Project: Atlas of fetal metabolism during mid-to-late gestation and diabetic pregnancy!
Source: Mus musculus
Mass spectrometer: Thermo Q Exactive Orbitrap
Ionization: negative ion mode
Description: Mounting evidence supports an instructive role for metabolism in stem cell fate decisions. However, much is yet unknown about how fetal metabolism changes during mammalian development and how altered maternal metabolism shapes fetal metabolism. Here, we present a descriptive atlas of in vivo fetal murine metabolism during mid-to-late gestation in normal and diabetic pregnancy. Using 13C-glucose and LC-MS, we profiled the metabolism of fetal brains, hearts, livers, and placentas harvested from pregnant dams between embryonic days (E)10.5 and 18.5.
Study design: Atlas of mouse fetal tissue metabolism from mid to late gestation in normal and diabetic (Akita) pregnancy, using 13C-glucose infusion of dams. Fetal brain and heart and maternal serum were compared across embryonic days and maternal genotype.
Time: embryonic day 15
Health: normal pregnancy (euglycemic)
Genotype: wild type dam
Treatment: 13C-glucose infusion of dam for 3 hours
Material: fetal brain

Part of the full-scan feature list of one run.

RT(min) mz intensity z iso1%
3.46 179.034 2.9e4 - -
3.46 166.029 2.8e4 - -
3.46 266.089 2.0e4 - -
3.46 382.181 1.9e4 - -
3.46 244.099 1.8e4 - -
3.46 111.032 1.7e4 - -
3.46 478.030 1.4e4 - -
3.46 259.920 1.4e4 - -
3.46 160.006 1.2e4 - -
3.46 195.032 1.1e4 - -
3.51 132.011 1.6e5 - -
3.51 322.076 1.4e5 1 11
3.51 400.053 1.2e5 1 15
3.51 146.081 5.0e4 - -
3.51 256.093 4.5e4 - -
3.51 456.234 4.2e4 1 30
3.51 309.112 3.7e4 - -
3.51 162.067 3.6e4 - -
3.51 321.080 3.4e4 - -
3.51 445.199 3.2e4 - -
3.51 256.059 2.6e4 - -
3.51 470.045 1.6e4 - -
3.51 71.048 1.4e4 - -
3.51 88.011 1.4e4 - -
3.51 346.049 1.4e4 - -
3.51 94.991 1.3e4 - -
3.51 344.058 1.3e4 - -
3.51 358.880 1.2e4 - -
3.51 134.960 1.1e4 - -
3.57 281.098 2.1e5 1 10
3.57 185.081 4.1e4 - -
3.57 220.935 3.0e4 - -
3.57 215.067 2.3e4 - -
3.57 236.004 2.1e4 - -
3.57 344.146 2.1e4 - -
3.57 440.140 1.7e4 - -
3.57 363.140 1.6e4 - -
3.57 166.081 1.6e4 - -
3.57 392.119 1.6e4 - -
3.57 422.035 1.5e4 - -
3.57 171.076 1.4e4 - -
3.57 297.917 1.2e4 - -
3.62 218.139 7.3e4 - -
3.62 144.029 7.2e4 - -
3.62 180.040 6.0e4 - -
3.62 243.080 3.2e4 - -
3.62 219.100 2.7e4 - -
3.62 88.003 1.2e4 - -
3.68 88.039 7.5e4 - -
3.68 218.187 7.3e4 - -
3.68 409.182 6.6e4 1 23
3.68 180.032 6.1e4 - -
3.68 243.134 4.3e4 - -
3.68 188.055 3.9e4 - -
3.68 221.029 2.8e4 - -
3.68 167.014 2.2e4 - -
3.68 165.055 1.2e4 - -
3.73 408.114 1.4e5 1 16
3.73 166.007 2.3e4 - -
3.73 133.060 2.0e4 - -
3.73 215.128 1.8e4 - -
3.73 430.096 1.8e4 - -
3.73 114.957 1.7e4 - -
3.73 416.100 1.6e4 - -
3.78 182.938 6.2e4 - -
3.78 165.996 5.7e4 - -
3.78 210.985 5.2e4 - -
3.78 166.009 5.2e4 - -
3.78 167.016 3.8e4 - -
3.78 370.954 3.6e4 - -
3.78 110.974 2.7e4 - -
3.78 380.082 1.5e4 - -
3.78 250.978 1.3e4 - -
3.78 178.993 1.2e4 - -
3.84 190.017 1.1e5 - -
3.84 187.999 8.7e4 - -
3.84 166.039 7.1e4 - -
3.84 377.105 6.5e4 - -
3.84 258.920 6.1e4 - -
3.84 400.091 5.0e4 - -
3.84 218.020 4.0e4 - -
3.84 218.135 3.9e4 - -
3.84 357.097 2.7e4 - -
3.84 355.025 2.3e4 - -
3.84 407.110 2.2e4 - -
3.84 227.991 2.2e4 - -
3.84 306.026 2.2e4 - -
3.84 489.101 2.1e4 - -
3.84 412.192 2.0e4 - -
3.84 174.055 1.9e4 - -
3.84 203.092 1.6e4 - -
3.89 339.982 1.6e5 1 12
3.89 79.956 8.6e4 - -
3.89 164.057 4.7e4 - -
3.89 100.003 3.4e4 - -
3.89 181.026 3.1e4 - -
3.89 184.952 2.7e4 - -
3.89 170.019 2.2e4 - -
3.89 212.053 2.1e4 - -
3.89 204.033 2.0e4 - -
3.89 301.072 1.9e4 - -
3.89 148.006 1.4e4 - -
3.89 378.010 1.4e4 - -
3.89 114.018 1.3e4 - -
3.94 105.045 1.2e5 - -
3.94 183.028 1.1e5 - -
3.94 142.050 8.6e4 - -
3.94 216.087 6.9e4 - -
3.94 411.108 5.2e4 - -
3.94 417.960 2.7e4 - -
3.94 72.992 2.7e4 - -
3.94 118.021 2.6e4 - -
3.94 95.004 2.5e4 - -
3.94 202.071 2.3e4 - -
3.94 165.988 1.7e4 - -
3.94 126.055 1.6e4 - -
3.94 193.027 1.4e4 - -
3.99 182.955 8.3e4 - -
3.99 164.126 6.6e4 - -
3.99 165.993 5.6e4 - -
3.99 166.011 5.1e4 - -
3.99 379.171 4.2e4 - -
3.99 166.046 3.5e4 - -
3.99 400.160 3.4e4 - -
3.99 110.035 2.8e4 - -
3.99 364.036 2.1e4 - -
3.99 181.114 2.1e4 - -
3.99 103.066 1.4e4 - -
3.99 106.979 1.3e4 - -
4.04 178.017 1.6e5 - -
4.04 89.044 1.2e5 - -
4.04 462.172 1.0e5 - -
4.04 147.044 1.0e5 - -
4.04 165.959 5.2e4 - -
4.04 74.023 3.4e4 - -
4.04 183.042 3.4e4 - -
4.04 327.084 2.5e4 - -
4.04 392.138 2.5e4 - -
4.04 169.061 2.0e4 - -
4.04 129.999 1.5e4 - -
4.09 296.099 8.9e4 - -
4.09 434.140 7.8e4 1 32
4.09 166.041 5.9e4 - -
4.09 164.016 5.7e4 - -
4.09 165.962 5.7e4 - -
4.09 150.022 5.0e4 - -
4.09 164.063 4.8e4 - -
4.09 166.024 4.7e4 - -
4.09 164.078 4.5e4 - -
4.09 351.132 3.3e4 - -
4.09 288.089 3.1e4 - -
4.09 203.032 3.0e4 - -
4.09 248.053 3.0e4 - -
4.09 355.015 2.9e4 - -
4.09 199.038 2.8e4 - -
4.09 165.068 2.7e4 - -
4.09 353.114 2.6e4 - -
4.09 137.026 2.4e4 - -
4.09 340.033 2.4e4 - -
4.09 394.092 1.7e4 - -
4.09 164.954 1.6e4 - -
4.15 89.028 2.2e5 - -
4.15 425.119 8.7e4 - -
4.15 182.970 8.6e4 - -
4.15 265.044 6.8e4 - -
4.15 164.014 5.4e4 - -
4.15 454.149 4.8e4 - -
4.15 164.093 4.1e4 - -
4.15 301.139 2.4e4 - -
4.15 344.089 2.4e4 - -
4.15 230.985 1.5e4 - -
4.20 90.049 2.0e5 - -
4.20 433.072 1.5e5 - -
4.20 412.103 5.7e4 - -
4.20 410.156 5.3e4 - -
4.20 279.067 5.1e4 - -
4.20 440.096 4.9e4 - -
4.20 163.039 3.6e4 - -
4.20 167.053 2.5e4 - -
4.20 182.977 2.1e4 - -
4.20 421.167 1.6e4 - -
4.25 87.007 2.1e5 - -
4.25 90.029 1.6e5 - -
4.25 71.012 1.5e5 - -
4.25 92.037 1.3e5 - -
4.25 404.130 1.0e5 - -
4.25 115.019 9.4e4 - -
4.25 192.065 8.0e4 - -
4.25 435.088 7.2e4 - -
4.25 93.034 6.1e4 - -
4.25 111.007 5.5e4 - -
4.25 341.079 5.1e4 - -
4.25 258.078 3.7e4 - -
4.25 239.039 3.3e4 - -
4.25 437.066 2.7e4 - -
4.25 178.071 2.5e4 - -
4.25 334.026 2.5e4 - -
4.25 355.097 2.4e4 - -
4.25 113.025 1.9e4 - -
4.25 470.008 1.8e4 - -
